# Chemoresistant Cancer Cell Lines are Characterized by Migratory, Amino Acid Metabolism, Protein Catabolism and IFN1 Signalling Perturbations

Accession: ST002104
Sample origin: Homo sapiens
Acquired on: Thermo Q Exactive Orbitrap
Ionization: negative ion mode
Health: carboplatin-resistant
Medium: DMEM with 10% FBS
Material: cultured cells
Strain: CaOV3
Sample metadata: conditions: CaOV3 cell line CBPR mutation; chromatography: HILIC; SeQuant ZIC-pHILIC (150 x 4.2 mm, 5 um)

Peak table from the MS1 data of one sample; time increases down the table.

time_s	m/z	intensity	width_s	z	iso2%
809	283.801	7.4e5	46	-	-
809	732.097	7.1e5	9	-	-
809	337.897	6.9e5	17	-	-
809	482.876	6.9e5	34	-	-
809	494.871	6.5e5	11	-	-
809	302.085	6.1e5	11	-	-
810	1076.659	6.5e5	10	-	-
810	134.973	6.1e5	11	-	-
811	201.038	1.2e6	17	-	-
811	149.045	1.1e6	17	-	-
811	655.289	9.4e5	19	-	-
811	367.105	7.0e5	16	-	-
811	111.006	6.8e5	13	-	-
811	689.863	6.6e5	10	-	-
811	898.207	6.3e5	10	-	-
812	161.045	3.4e6	19	-	-
812	479.908	1.7e6	7	-	-
812	216.970	1.4e6	24	-	-
812	364.945	1.2e6	17	-	-
812	131.035	1.1e6	22	-	-
812	516.352	8.5e5	9	-	-
812	214.991	8.5e5	15	-	-
812	312.952	8.3e5	16	-	-
812	700.855	8.0e5	14	-	-
812	250.093	7.0e5	11	-	-
813	280.103	2.4e6	15	-	-
813	101.024	1.6e6	24	-	-
813	574.882	1.2e6	17	-	-
813	112.985	1.1e6	19	-	-
813	245.027	1.1e6	17	-	-
813	803.745	8.7e5	12	-	-
813	388.907	8.5e5	20	-	-
813	298.973	6.1e5	8	-	-
813	241.921	5.8e5	15	-	-
814	153.017	3.8e6	17	-	-
814	510.908	1.1e6	10	-	-
814	386.927	9.5e5	16	-	-
814	342.963	8.4e5	17	-	-
814	496.343	6.9e5	8	-	-
815	143.035	2.0e6	21	-	-
